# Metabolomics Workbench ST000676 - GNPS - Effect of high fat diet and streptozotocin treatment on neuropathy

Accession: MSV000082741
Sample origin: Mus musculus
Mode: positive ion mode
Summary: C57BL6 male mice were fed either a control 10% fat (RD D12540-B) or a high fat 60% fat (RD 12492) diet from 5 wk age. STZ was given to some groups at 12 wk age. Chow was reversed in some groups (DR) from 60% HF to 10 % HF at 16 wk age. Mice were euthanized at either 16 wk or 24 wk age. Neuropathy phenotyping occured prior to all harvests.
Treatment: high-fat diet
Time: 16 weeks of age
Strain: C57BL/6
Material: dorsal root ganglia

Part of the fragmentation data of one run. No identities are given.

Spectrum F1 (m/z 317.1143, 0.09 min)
[
317.1177[1.000]
300.2131[0.047]
300.1727[0.035]
300.1446[0.047]
299.2735[0.035]
298.9500[0.023]
273.1790[0.022]
258.2490[0.043]
257.1144[0.033]
256.9944[0.065]
256.9634[0.761]
256.8949[0.033]
212.9582[0.020]
210.9922[0.039]
198.9273[0.019]
197.1036[0.060]
135.0833[0.016]
98.9756[0.094]
89.1180[0.026]
88.1125[0.066]
59.0634[0.090]
]

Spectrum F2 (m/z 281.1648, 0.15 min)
[
281.1657[0.290]
207.0916[0.185]
206.0882[0.091]
205.0877[0.037]
151.0275[1.000]
150.0262[0.761]
149.0223[0.538]
123.0330[0.028]
122.0301[0.029]
121.0298[0.035]
]

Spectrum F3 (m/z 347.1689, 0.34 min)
[
347.1713[0.251]
330.1419[0.208]
330.0923[0.085]
330.0051[0.214]
329.1434[1.000]
319.1179[0.210]
312.2093[0.119]
311.0930[0.107]
301.1005[0.105]
287.0900[0.080]
255.1088[0.081]
252.9925[0.096]
234.0984[0.576]
226.0799[0.162]
218.1108[0.179]
217.0786[0.173]
216.0891[0.069]
201.1152[0.110]
201.1048[0.381]
199.0672[0.152]
185.9865[0.119]
183.9910[0.114]
183.9797[0.091]
147.0698[0.367]
130.0458[0.196]
129.0500[0.244]
111.0418[0.117]
98.9825[0.094]
]

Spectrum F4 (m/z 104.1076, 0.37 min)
[
104.1049[1.000]
60.0819[0.790]
59.0740[0.061]
58.0663[0.571]
]

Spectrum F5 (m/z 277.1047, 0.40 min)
[
277.1043[1.000]
136.9397[0.028]
112.8952[0.481]
]

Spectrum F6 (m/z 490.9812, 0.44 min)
[
490.9797[1.000]
489.4149[0.006]
392.9046[0.037]
392.8487[0.014]
381.0107[0.127]
379.0132[0.088]
334.8890[0.006]
316.9192[0.005]
310.8480[0.027]
308.8517[0.007]
294.9291[0.012]
294.8724[0.049]
292.8750[0.015]
271.0431[0.011]
269.0449[0.046]
251.0319[0.017]
234.9157[0.010]
218.9412[0.005]
212.8687[0.007]
189.0785[0.007]
173.0644[0.040]
171.0677[0.149]
136.9394[0.018]
114.8925[0.025]
112.8946[0.013]
]

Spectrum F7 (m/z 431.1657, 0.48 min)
[
431.1701[1.000]
414.1981[0.011]
414.1751[0.006]
402.1802[0.005]
401.1800[0.006]
343.1786[0.006]
332.8935[0.144]
331.1661[0.005]
329.1560[0.007]
251.0274[0.007]
235.0521[0.006]
234.9161[0.148]
136.9397[0.113]
104.1069[0.009]
]

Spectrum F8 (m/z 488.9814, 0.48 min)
[
488.9853[1.000]
487.4359[0.008]
390.8518[0.014]
379.0120[0.220]
332.8854[0.006]
308.8455[0.009]
292.8757[0.020]
269.0468[0.053]
251.0355[0.028]
189.0765[0.005]
172.9747[0.007]
171.0672[0.176]
136.9415[0.009]
121.0781[0.008]
112.8943[0.021]
]

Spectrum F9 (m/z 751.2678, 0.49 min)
[
751.2737[1.000]
426.1417[0.080]
425.1342[0.077]
365.1233[0.317]
364.1190[0.418]
]

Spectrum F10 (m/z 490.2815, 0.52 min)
[
490.2799[0.471]
455.3127[0.029]
416.2235[0.062]
416.2086[0.021]
414.2185[0.340]
380.0321[0.022]
380.0094[0.032]
318.2029[0.020]
270.0509[0.046]
172.0733[0.023]
171.0695[0.041]
104.1069[1.000]
]

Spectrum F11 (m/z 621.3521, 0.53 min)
[
425.1336[0.655]
415.2223[0.146]
414.2154[0.080]
409.1541[0.023]
343.1713[0.030]
330.1580[1.000]
234.9144[0.029]
136.9373[0.024]
]

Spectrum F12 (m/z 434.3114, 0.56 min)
[
434.3121[1.000]
417.2159[0.104]
376.2597[0.018]
374.2408[0.007]
136.0837[0.006]
135.0782[0.008]
121.0932[0.005]
120.0887[0.016]
119.0852[0.021]
59.0626[0.134]
]

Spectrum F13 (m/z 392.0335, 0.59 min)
[
376.2596[1.000]
375.2460[0.490]
375.0665[0.033]
374.9489[0.149]
374.2415[0.182]
350.9819[0.032]
318.3072[0.046]
293.1796[0.073]
279.1648[0.057]
172.9767[0.109]
150.0264[0.063]
149.0222[0.116]
112.9009[0.036]
]

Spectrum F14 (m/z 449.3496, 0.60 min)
[
449.3460[1.000]
432.1970[0.015]
376.2609[0.113]
351.0996[0.010]
298.1419[0.007]
74.0983[0.124]
]

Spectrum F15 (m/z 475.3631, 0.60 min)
[
475.3633[1.000]
416.2145[0.033]
415.2216[0.018]
415.1995[0.030]
376.2586[0.583]
302.1910[0.016]
100.1122[0.058]
88.1131[0.040]
60.0648[0.013]
59.0625[0.053]
]

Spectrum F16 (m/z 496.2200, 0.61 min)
[
496.2164[0.109]
414.2150[1.000]
398.2396[0.109]
]

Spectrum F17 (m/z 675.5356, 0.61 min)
[
675.5278[1.000]
673.3652[0.017]
599.5461[0.247]
488.4032[0.032]
487.9021[0.569]
486.4418[0.018]
486.4191[0.028]
460.4104[0.113]
437.1876[0.048]
425.1290[0.017]
409.1575[0.016]
376.2560[0.188]
348.1438[0.013]
300.7818[0.011]
300.3001[0.016]
300.2766[0.341]
263.7387[0.012]
140.1405[0.032]
]

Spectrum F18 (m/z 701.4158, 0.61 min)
[
701.4129[0.942]
376.2590[1.000]
326.1627[0.129]
]

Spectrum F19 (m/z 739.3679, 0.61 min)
[
739.3675[0.214]
453.1717[0.023]
425.1337[0.241]
414.2142[1.000]
364.1168[0.022]
]

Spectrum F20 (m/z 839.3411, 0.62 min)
[
839.3482[0.271]
464.3687[0.197]
463.3642[0.173]
453.1660[1.000]
425.1358[0.279]
]

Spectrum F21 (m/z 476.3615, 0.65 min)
[
476.3597[1.000]
459.2819[0.021]
459.2542[0.021]
459.2226[0.012]
459.1945[0.010]
441.1842[0.007]
416.1976[0.018]
415.2121[0.017]
378.2745[0.009]
377.2633[0.177]
376.2595[0.098]
133.0819[0.007]
119.0895[0.012]
101.1081[0.098]
101.0724[0.020]
99.0479[0.006]
88.1117[0.007]
59.0632[0.025]
]

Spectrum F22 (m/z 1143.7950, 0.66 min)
[
1143.7856[0.356]
768.5373[0.833]
751.5092[0.301]
393.2863[1.000]
376.2589[0.610]
]

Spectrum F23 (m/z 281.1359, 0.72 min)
[
263.2284[0.027]
263.1996[0.094]
235.1652[0.026]
235.1297[0.039]
221.1659[0.025]
207.0930[0.374]
206.0896[0.111]
205.0931[0.041]
151.0273[1.000]
150.0259[0.762]
149.0611[0.031]
149.0222[0.660]
148.0201[0.083]
147.0673[0.044]
135.0789[0.199]
123.0360[0.080]
122.0334[0.054]
121.0271[0.104]
116.0520[0.123]
113.0699[0.079]
107.0854[0.045]
105.0698[0.026]
91.0545[0.036]
88.0205[0.041]
69.0440[0.026]
69.0341[0.037]
59.9937[0.032]
57.0755[0.027]
]

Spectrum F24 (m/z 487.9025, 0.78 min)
[
487.9044[1.000]
486.3700[0.017]
471.2430[0.017]
461.4149[0.028]
460.4117[0.434]
428.8887[0.180]
376.2626[0.308]
348.2862[0.096]
347.2923[0.033]
321.2881[0.014]
321.2740[0.049]
318.9261[0.080]
303.1942[0.018]
300.7872[0.056]
300.2770[0.549]
235.1616[0.016]
209.1461[0.033]
208.9533[0.015]
140.1420[0.085]
98.9875[0.014]
74.0938[0.013]
58.0667[0.037]
]

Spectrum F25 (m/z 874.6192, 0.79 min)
[
874.6232[0.618]
689.6422[0.184]
460.4110[1.000]
]

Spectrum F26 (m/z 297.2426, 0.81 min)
[
297.2449[0.539]
280.1911[0.026]
280.1641[0.401]
279.2298[0.304]
279.2050[0.038]
261.2156[0.043]
251.2349[0.027]
243.2127[0.042]
233.2286[0.029]
206.0861[0.320]
205.0938[0.034]
205.0824[0.112]
175.0739[0.075]
150.0269[0.838]
149.0224[1.000]
148.0746[0.072]
139.1103[0.026]
137.1004[0.040]
137.0926[0.031]
135.1168[0.044]
135.0774[0.040]
123.1164[0.025]
122.0342[0.064]
121.0991[0.025]
121.0268[0.059]
109.1032[0.039]
81.0724[0.026]
69.0714[0.029]
]

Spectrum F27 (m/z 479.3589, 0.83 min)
[
479.3609[1.000]
477.8266[0.016]
462.2950[0.009]
461.3208[0.005]
438.8952[0.012]
419.1820[0.013]
419.1081[0.006]
392.2570[0.044]
376.2665[0.006]
104.1067[0.006]
102.1289[0.014]
88.1126[0.113]
]

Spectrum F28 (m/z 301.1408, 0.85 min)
[
301.1415[1.000]
284.2861[0.007]
284.2249[0.006]
284.1495[0.005]
276.2028[0.009]
275.2022[0.014]
264.2341[0.038]
263.7308[0.007]
262.1832[0.007]
261.1812[0.008]
240.2329[0.127]
236.1692[0.023]
235.1677[0.032]
210.1523[0.015]
209.1474[0.026]
183.1773[0.006]
180.9747[0.006]
141.1461[0.037]
140.1425[0.080]
123.1138[0.006]
59.0708[0.018]
58.0676[0.098]
]

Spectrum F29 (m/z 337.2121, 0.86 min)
[
320.0841[0.031]
319.2589[0.023]
319.2349[0.023]
279.0989[0.114]
277.1759[0.036]
215.1091[0.032]
187.1179[0.044]
159.0779[0.027]
149.0670[0.042]
147.0418[0.021]
59.0620[1.000]
]

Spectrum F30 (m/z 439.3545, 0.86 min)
[
357.1538[0.041]
347.2811[0.066]
305.9336[0.022]
300.2773[1.000]
263.7348[0.028]
140.1429[0.113]
58.0689[0.037]
]
